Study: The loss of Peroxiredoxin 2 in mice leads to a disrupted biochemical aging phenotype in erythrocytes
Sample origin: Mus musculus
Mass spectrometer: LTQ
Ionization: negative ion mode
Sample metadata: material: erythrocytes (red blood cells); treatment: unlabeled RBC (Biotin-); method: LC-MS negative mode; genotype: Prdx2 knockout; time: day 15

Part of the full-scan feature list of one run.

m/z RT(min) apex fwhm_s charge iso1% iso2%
262.2 4.46 1.8e3 3 - - -
599.3 4.46 1.1e3 2 - - -
239.1 4.47 4.7e3 3 - - -
287.0 4.47 2.1e3 3 - - -
472.2 4.47 2.0e3 2 1 48 -
240.1 4.47 1.4e3 5 - - -
474.2 4.47 1.3e3 5 - - -
585.9 4.48 1.2e3 4 - - -
589.9 4.48 1.1e3 3 - - -
335.6 4.48 1.1e3 11 - - -
458.6 4.48 1.0e3 3 - - -
409.9 4.48 1.0e3 4 - - -
367.7 4.48 1.5e3 3 - - -
462.9 4.48 1.4e3 3 - - -
506.8 4.48 1.3e3 8 - - -
482.1 4.48 1.3e3 2 - - -
454.9 4.48 9.7e2 3 - - -
242.4 4.49 3.1e3 3 - - -
300.5 4.49 2.3e3 8 - - -
298.3 4.49 1.5e3 7 - - -
434.6 4.49 1.3e3 4 - - -
358.9 4.49 1.1e3 6 - - -
578.1 4.50 2.1e3 2 - - -
301.2 4.50 1.4e3 18 - - -
504.2 4.50 1.3e3 3 - - -
642.3 4.50 1.0e3 1 - - -
454.5 4.50 9.9e2 5 - - -
438.3 4.50 9.6e2 3 - - -
250.2 4.51 2.6e3 6 - - -
461.3 4.51 1.1e3 1 - - -
512.4 4.51 1.1e3 5 - - -
499.5 4.51 9.8e2 9 - - -
478.3 4.51 1.9e3 5 - - -
446.5 4.51 1.3e3 8 - - -
310.6 4.51 1.2e3 5 - - -
392.6 4.52 2.0e3 5 - - -
528.2 4.52 1.6e3 8 - - -
395.3 4.52 1.4e3 5 - - -
216.2 4.52 1.3e3 9 - - -
384.9 4.52 1.3e3 15 - - -
480.2 4.52 1.3e3 7 1 51 -
324.3 4.52 1.2e3 7 - - -
518.4 4.52 1.1e3 5 - - -
463.4 4.52 1.1e3 5 1 48 -
495.5 4.52 1.1e3 4 - - -
475.0 4.52 9.5e2 3 - - -
293.2 4.53 2.6e3 2 - - -
372.7 4.53 2.2e3 6 - - -
429.6 4.53 1.8e3 2 - - -
343.1 4.53 1.6e3 4 - - -
396.8 4.53 1.5e3 5 - - -
578.9 4.53 1.5e3 9 - - -
294.2 4.53 1.3e3 3 - - -
367.3 4.53 1.2e3 5 - - -
377.2 4.53 1.0e3 10 - - -
445.6 4.53 1.0e3 6 - - -
572.2 4.53 1.0e3 4 - - -
456.5 4.54 1.8e3 5 - - -
378.3 4.54 1.5e3 4 - - -
504.5 4.54 1.5e3 4 - - -
365.5 4.54 1.4e3 7 - - -
427.3 4.54 1.1e3 5 - - -
368.6 4.54 1.1e3 5 - - -
474.5 4.54 9.6e2 3 - - -
457.2 4.55 5.9e3 3 - - -
312.5 4.55 4.7e3 17 - - -
524.2 4.55 2.2e3 8 - - -
268.2 4.55 2.0e3 2 - - -
364.0 4.55 1.8e3 4 - - -
417.0 4.55 1.8e3 5 - - -
467.1 4.55 1.6e3 4 - - -
413.5 4.55 1.4e3 5 - - -
501.6 4.55 1.3e3 5 - - -
365.1 4.55 1.3e3 5 - - -
419.6 4.55 1.2e3 4 - - -
381.7 4.55 9.7e2 6 - - -
378.7 4.55 1.5e3 8 - - -
252.1 4.55 1.5e3 8 - - -
420.6 4.55 1.1e3 2 - - -
273.3 4.55 1.1e3 2 - - -
336.7 4.55 1.1e3 8 - - -
379.7 4.55 1.0e3 5 - - -
577.9 4.56 3.1e3 5 - - -
546.1 4.56 2.1e3 5 - - -
370.1 4.56 1.4e3 5 - - -
442.7 4.56 1.3e3 13 - - -
520.8 4.56 1.3e3 2 - - -
522.7 4.56 1.3e3 4 - - -
406.7 4.56 1.3e3 8 - - -
432.5 4.56 1.2e3 2 - - -
414.5 4.56 1.1e3 3 - - -
564.6 4.56 1.1e3 4 - - -
383.4 4.56 1.0e3 9 - - -
342.2 4.56 9.8e2 3 - - -
217.1 4.57 1.9e3 5 - - -
500.4 4.57 1.6e3 8 - - -
412.9 4.57 1.3e3 8 - - -
433.4 4.57 1.2e3 7 - - -
428.6 4.57 1.1e3 7 - - -
276.2 4.57 1.1e3 5 - - -
